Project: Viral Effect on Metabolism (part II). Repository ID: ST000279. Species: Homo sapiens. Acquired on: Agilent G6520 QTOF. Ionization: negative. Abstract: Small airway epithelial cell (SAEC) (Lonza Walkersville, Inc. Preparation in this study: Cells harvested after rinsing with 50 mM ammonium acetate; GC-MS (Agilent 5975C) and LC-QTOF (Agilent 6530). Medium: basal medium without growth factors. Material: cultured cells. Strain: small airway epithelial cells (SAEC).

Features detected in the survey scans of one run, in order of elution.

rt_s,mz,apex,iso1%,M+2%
190,581.514,2.3e3,-,-
190,174.957,1.8e3,-,-
191,323.199,3.1e3,-,-
191,351.098,2.2e3,-,-
191,474.263,1.9e3,-,-
191,263.105,1.8e3,-,-
191,695.317,1.7e3,-,-
192,742.534,2.1e3,-,-
193,600.357,2.6e3,49,-
193,807.422,2.5e3,49,-
193,363.211,2.5e3,-,-
194,363.217,2.9e3,-,-
194,448.261,2.2e3,-,-
194,463.295,2.0e3,-,-
194,196.996,1.7e3,-,-
195,413.127,4.1e3,-,-
195,402.196,2.3e3,-,-
195,432.261,2.1e3,-,-
195,248.057,2.1e3,-,-
195,414.253,1.9e3,-,-
196,349.204,5.2e3,-,-
196,433.287,2.2e3,-,-
197,212.086,3.6e3,-,-
198,494.180,3.3e3,-,-
198,294.984,3.0e3,-,-
198,337.222,2.8e3,-,-
198,170.080,2.4e3,-,-
198,157.079,2.2e3,-,-
198,335.190,2.1e3,-,-
199,479.284,5.6e3,-,-
199,629.246,1.8e3,-,-
200,395.388,3.1e3,-,-
201,207.014,4.9e3,-,-
201,356.174,4.8e3,32,-
201,268.150,3.5e3,-,-
201,285.199,3.1e3,-,-
201,279.229,2.3e3,-,-
202,244.987,3.3e3,-,-
202,236.048,3.3e3,-,-
202,365.111,2.9e3,-,-
